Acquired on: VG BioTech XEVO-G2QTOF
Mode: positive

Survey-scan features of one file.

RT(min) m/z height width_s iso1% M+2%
14.41 107.949 3.2e2 3 - -
14.41 139.961 2.6e2 3 - -
14.41 161.968 1.5e2 4 - -
14.42 145.927 3.6e2 6 - -
14.42 164.946 2.0e2 5 - -
14.42 187.960 1.7e2 3 - -
14.42 136.949 1.7e2 2 - -
14.42 128.969 1.4e2 2 - -
14.42 147.932 1.2e2 2 - -
14.42 154.990 1.0e2 5 - -
14.43 145.955 1.2e2 7 - -
14.44 142.963 2.0e2 2 - -
14.44 146.936 2.6e2 1 - -
14.45 136.953 1.7e2 1 - -
14.45 131.969 1.0e2 2 - -
14.46 97.965 1.6e2 3 - -
14.46 169.979 1.1e2 3 - -
14.46 145.951 1.7e2 2 - -
14.47 187.964 1.6e2 2 - -
14.47 100.932 1.1e2 3 - -
14.48 142.959 2.4e2 3 - -
14.48 182.961 1.6e2 4 - -
14.48 158.003 1.6e2 5 - -
14.48 275.885 1.1e2 4 - -
14.49 156.958 1.5e2 6 - -
14.50 186.983 1.4e2 6 - -
14.50 136.951 1.5e2 6 - -
14.51 159.963 3.6e2 2 - -
14.51 145.928 2.4e2 6 - -
14.52 171.993 2.6e2 4 - -
14.52 96.959 1.6e2 4 - -
14.55 142.956 2.3e2 4 - -
14.55 275.889 1.3e2 5 - -
14.55 297.079 1.2e2 3 - -
14.55 139.990 1.0e2 3 - -
14.56 258.891 1.3e2 5 - -
14.56 157.998 1.2e2 3 - -
14.56 146.934 1.1e2 4 - -
14.58 187.964 2.2e2 2 - -
14.58 184.985 3.8e2 6 - -
14.59 182.961 1.8e2 4 - -
14.59 142.960 3.0e2 9 - -
14.60 154.991 1.2e2 2 - -
14.60 182.989 2.4e2 3 - -
14.60 97.966 2.0e2 3 - -
14.60 161.968 1.7e2 1 - -
14.61 117.932 3.0e2 2 - -
14.62 303.875 1.3e2 2 - -
14.62 117.935 3.9e2 4 - -
14.63 159.959 2.2e2 3 - -
14.63 89.937 1.2e2 5 - -
14.64 97.968 2.7e2 15 - -
14.64 148.973 1.0e2 1 - -
14.65 131.931 1.2e2 1 - -
14.65 140.994 1.2e2 5 - -
14.66 182.962 1.6e2 6 - -
14.67 145.954 2.7e2 1 - -
14.67 159.962 2.2e2 7 - -
14.67 187.965 1.2e2 4 - -
14.68 117.939 1.3e2 6 - -
14.68 114.969 1.2e2 4 - -
14.68 241.883 1.0e2 4 - -
14.71 96.959 2.5e2 4 - -
14.71 136.956 1.8e2 4 - -
14.71 137.952 1.2e2 3 - -
14.72 145.959 1.3e2 1 - -
14.72 275.888 1.1e2 4 - -
14.73 171.995 1.6e2 6 - -
14.73 186.979 1.3e2 3 - -
14.73 153.128 1.2e2 2 - -
14.73 146.941 1.2e2 5 - -
14.74 156.968 2.2e2 3 - -
14.74 100.932 1.0e2 3 - -
14.74 169.977 1.5e2 2 - -
14.75 184.964 1.3e2 3 - -
14.76 146.938 1.1e2 6 - -
14.77 142.962 3.0e2 12 - -
14.77 182.964 1.8e2 3 - -
14.78 128.969 1.5e2 3 - -
14.78 145.954 1.7e2 5 - -
14.78 154.990 1.5e2 2 - -
14.78 129.952 1.0e2 3 - -
14.78 140.994 1.0e2 3 - -
14.79 136.952 1.6e2 5 - -
14.79 262.863 1.0e2 2 - -
14.79 145.929 3.2e2 9 - -
14.80 143.960 3.9e2 3 - -
14.80 187.962 2.1e2 2 - -
14.80 182.960 1.5e2 4 - -
14.81 158.001 1.4e2 2 - -
14.81 89.939 1.0e2 5 - -
14.81 154.965 1.5e2 2 - -
14.81 275.883 1.0e2 4 - -
14.82 303.884 1.1e2 4 - -
14.83 223.061 1.1e2 4 - -
14.83 161.970 2.1e2 3 - -
14.86 143.965 1.5e2 4 - -
14.86 186.980 1.5e2 6 - -
14.87 184.985 3.2e2 8 - -
14.88 114.970 1.5e2 3 - -
14.89 89.938 1.0e2 2 - -
14.91 131.970 1.5e2 3 - -
14.91 148.978 1.4e2 1 - -
14.92 154.965 1.4e2 3 - -
14.92 187.966 1.2e2 3 - -
14.94 131.966 1.1e2 2 - -
14.95 154.970 1.7e2 1 - -
14.96 145.935 1.5e2 2 - -
